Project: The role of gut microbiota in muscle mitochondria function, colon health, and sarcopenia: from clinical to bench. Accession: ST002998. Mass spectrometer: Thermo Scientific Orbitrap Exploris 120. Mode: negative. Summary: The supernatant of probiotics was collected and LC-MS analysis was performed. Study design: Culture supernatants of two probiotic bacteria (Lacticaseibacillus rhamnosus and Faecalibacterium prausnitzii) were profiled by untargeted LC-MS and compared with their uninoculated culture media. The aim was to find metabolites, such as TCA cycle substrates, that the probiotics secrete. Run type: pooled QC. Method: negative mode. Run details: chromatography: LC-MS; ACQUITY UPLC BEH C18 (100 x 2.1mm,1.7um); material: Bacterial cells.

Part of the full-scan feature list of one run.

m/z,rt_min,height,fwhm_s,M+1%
159.0,4.69,1.6e5,6,-
515.3,4.69,1.2e5,5,-
846.3,4.69,1.1e5,3,-
747.3,4.69,1.1e5,9,-
727.6,4.69,1.0e5,3,-
684.9,4.69,1.0e5,2,-
650.3,4.69,9.2e4,5,-
854.8,4.70,6.9e5,3,37
855.3,4.70,5.6e5,3,13
352.1,4.70,3.7e5,4,-
705.2,4.70,3.4e5,5,27
821.4,4.70,2.6e5,3,36
631.2,4.70,2.1e5,4,-
821.8,4.70,2.1e5,3,-
1096.9,4.70,1.9e5,4,74
965.4,4.70,1.9e5,3,-
824.3,4.70,1.8e5,3,-
754.7,4.70,1.6e5,5,-
758.3,4.70,1.6e5,5,47
727.9,4.70,1.6e5,2,-
631.7,4.70,1.4e5,3,-
352.6,4.70,1.4e5,2,-
787.3,4.70,1.2e5,3,-
746.4,4.70,1.2e5,3,-
281.2,4.70,1.2e5,21,-
752.8,4.70,1.0e5,8,-
902.3,4.70,9.0e4,11,-
730.9,4.71,5.1e5,3,-
731.2,4.71,5.0e5,3,11
731.6,4.71,2.9e5,4,-
1097.4,4.71,2.1e5,4,-
758.6,4.71,1.5e5,3,-
561.2,4.71,1.3e5,5,-
630.2,4.71,1.2e5,5,-
683.6,4.71,9.2e4,3,-
894.8,4.72,2.4e5,3,31
654.2,4.72,1.9e5,4,-
863.8,4.72,1.7e5,3,-
683.2,4.72,1.6e5,3,-
864.3,4.72,1.6e5,3,-
596.2,4.72,1.3e5,5,-
654.7,4.72,1.0e5,5,-
754.3,4.72,9.9e4,3,-
785.0,4.72,9.9e4,3,-
618.7,4.73,1.3e6,3,18
619.2,4.73,6.7e5,3,-
895.3,4.73,1.2e5,3,-
717.9,4.75,1.0e5,3,-
405.1,4.76,6.4e5,4,-
159.0,4.78,1.6e5,4,-
613.3,4.78,9.9e4,5,-
497.3,4.79,1.2e5,3,-
402.2,4.79,1.0e5,3,-
347.2,4.80,1.4e6,5,13
156.1,4.80,1.2e6,5,6
271.1,4.80,6.3e5,9,-
620.3,4.80,5.6e5,9,23
317.1,4.80,5.4e5,7,15
217.1,4.80,4.7e5,9,-
255.2,4.80,4.0e5,8,-
554.3,4.80,2.6e5,3,-
581.3,4.80,1.2e5,6,-
919.1,4.80,1.1e5,3,-
1043.7,4.80,1.1e5,5,-
989.5,4.80,9.1e4,5,-
695.4,4.81,1.5e6,5,29
967.5,4.81,4.6e5,5,39
369.2,4.81,4.4e5,4,-
530.3,4.81,3.3e5,3,-
869.5,4.81,2.4e5,3,39
793.4,4.81,2.1e5,6,36
1006.1,4.81,1.4e5,3,-
1141.6,4.81,1.2e5,3,60
717.4,4.82,1.4e5,6,-
641.3,4.84,1.8e5,8,34
815.4,4.84,1.5e5,7,35
891.4,4.84,1.4e5,7,-
1065.5,4.84,1.2e5,5,-
619.3,4.85,2.2e6,7,-
469.2,4.85,3.2e5,6,23
283.3,4.85,2.3e5,5,-
327.2,4.85,1.6e5,7,-
543.3,4.85,1.1e5,7,-
281.2,4.85,9.6e4,5,-
101.0,4.86,9.6e5,35,-
717.3,4.86,2.6e5,8,23
224.2,4.86,1.3e5,8,-
269.2,4.86,1.0e5,14,-
177.0,4.87,1.1e6,49,-
179.1,4.87,1.0e6,10,13
195.1,4.87,9.6e5,9,-
445.2,4.87,9.5e5,9,16
154.1,4.87,8.8e5,5,-
543.2,4.87,7.3e5,7,15
161.0,4.87,6.5e5,10,-
176.1,4.87,4.7e5,9,-
309.2,4.87,3.1e5,7,-
565.2,4.87,2.9e5,5,23
167.0,4.87,2.5e5,11,-
292.1,4.87,2.4e5,7,-
341.2,4.87,2.2e5,5,-
165.0,4.87,2.2e5,11,-
280.1,4.87,2.1e5,8,-
119.0,4.87,2.0e5,62,-
159.0,4.87,2.0e5,5,-
548.3,4.87,1.7e5,5,-
203.1,4.87,1.7e5,9,-
316.1,4.87,1.5e5,7,-
202.1,4.87,1.3e5,9,-
105.0,4.87,1.2e5,9,-
278.1,4.87,1.0e5,7,-
489.2,4.87,9.3e4,7,-
319.1,4.88,1.1e6,5,12
132.0,4.88,6.1e5,11,-
227.1,4.88,5.0e5,5,-
325.2,4.88,5.0e5,4,17
283.3,4.88,2.5e5,25,-
313.1,4.88,2.5e5,5,-
467.2,4.88,2.1e5,5,-
739.3,4.88,1.7e5,5,-
487.2,4.88,1.7e5,4,-
266.1,4.88,1.5e5,9,-
115.0,4.88,1.2e5,41,-
913.4,4.88,1.2e5,5,-
187.1,4.88,1.1e5,13,-
205.0,4.88,1.0e5,26,-
241.1,4.88,9.5e4,4,-
250.1,4.88,9.1e4,7,-
293.1,4.89,4.5e5,5,-
239.0,4.89,3.2e5,11,-
391.0,4.89,2.7e5,9,-
104.0,4.89,2.0e5,13,-
641.1,4.89,1.9e5,8,-
663.1,4.89,1.6e5,6,-
188.1,4.89,1.4e5,7,-
413.0,4.89,1.2e5,3,-
232.9,4.89,1.0e5,5,-
246.0,4.89,9.2e4,21,-
144.1,4.90,1.9e5,40,-
467.0,4.90,1.5e5,10,-
209.0,4.90,1.0e5,11,-
265.1,4.91,2.8e5,9,-
118.1,4.91,2.5e5,45,-
405.1,4.91,2.2e5,9,-
162.0,4.91,1.1e5,9,-
220.1,4.91,9.7e4,21,-
413.0,4.91,9.6e4,13,-
194.9,4.92,4.4e5,23,-
176.9,4.94,3.9e5,23,-
293.1,4.94,3.5e5,11,-
489.0,4.94,1.7e5,10,-
281.2,4.94,1.0e5,11,-
233.1,4.95,1.1e5,13,-
511.0,4.95,9.4e4,11,-
386.3,4.96,9.5e4,9,-
129.0,4.99,4.3e5,26,-
384.2,4.99,1.0e5,3,-
198.9,5.01,1.5e5,27,-
412.2,5.03,9.2e4,3,-
161.0,5.04,5.8e5,12,-
90.0,5.05,3.9e5,58,-
75.0,5.06,4.4e5,55,-
172.0,5.07,2.5e5,11,-
314.9,5.07,1.4e5,23,-
435.2,5.07,1.1e5,3,-
295.0,5.13,2.4e6,8,-
307.1,5.15,1.6e5,3,-
385.0,5.15,1.0e5,11,-
215.1,5.16,1.4e5,22,-
124.0,5.17,5.0e5,43,-
216.9,5.17,2.2e5,26,-
254.9,5.17,2.2e5,13,-
102.1,5.17,1.1e5,33,-
295.0,5.18,2.6e6,3,9
373.0,5.18,6.6e5,5,-
247.0,5.18,1.2e5,19,-
291.1,5.19,2.2e5,10,-
100.0,5.19,9.5e4,24,-
307.1,5.20,1.4e5,6,-
115.0,5.20,1.0e5,14,-
190.0,5.22,2.6e6,22,-
373.0,5.22,8.5e5,10,15
234.9,5.22,7.8e5,14,-
294.0,5.22,6.6e5,20,-
252.9,5.22,4.3e5,13,13
172.0,5.22,3.4e5,14,-
372.0,5.22,2.3e5,14,-
312.9,5.23,2.2e5,13,-
174.9,5.24,1.4e6,16,19
293.2,5.24,1.6e5,16,-
239.0,5.25,2.2e5,6,-
337.0,5.25,1.5e5,20,-
171.0,5.25,1.2e5,23,-
112.0,5.27,3.9e5,40,-
307.2,5.28,1.0e5,10,-
173.1,5.29,5.0e5,18,-
283.0,5.29,9.5e4,23,-
283.3,5.31,2.2e5,13,-
309.2,5.31,1.9e5,15,-
237.0,5.31,1.6e5,19,-
315.0,5.31,1.5e5,14,-
156.1,5.32,9.2e4,42,-
239.0,5.33,2.0e5,11,-
327.2,5.36,1.1e5,24,-
293.2,5.39,1.8e5,19,-
315.0,5.39,1.2e5,9,-
227.1,5.39,9.8e4,21,-
155.0,5.43,3.9e5,43,-
336.9,5.44,2.8e5,20,-
197.0,5.44,1.5e5,20,-
237.0,5.46,9.9e4,7,-
232.9,5.49,1.2e5,22,-
418.9,5.49,9.9e4,27,-
283.3,5.52,1.9e5,5,-
106.0,5.64,1.1e5,11,-
283.3,5.75,1.9e5,9,-
283.3,5.86,2.0e5,10,-
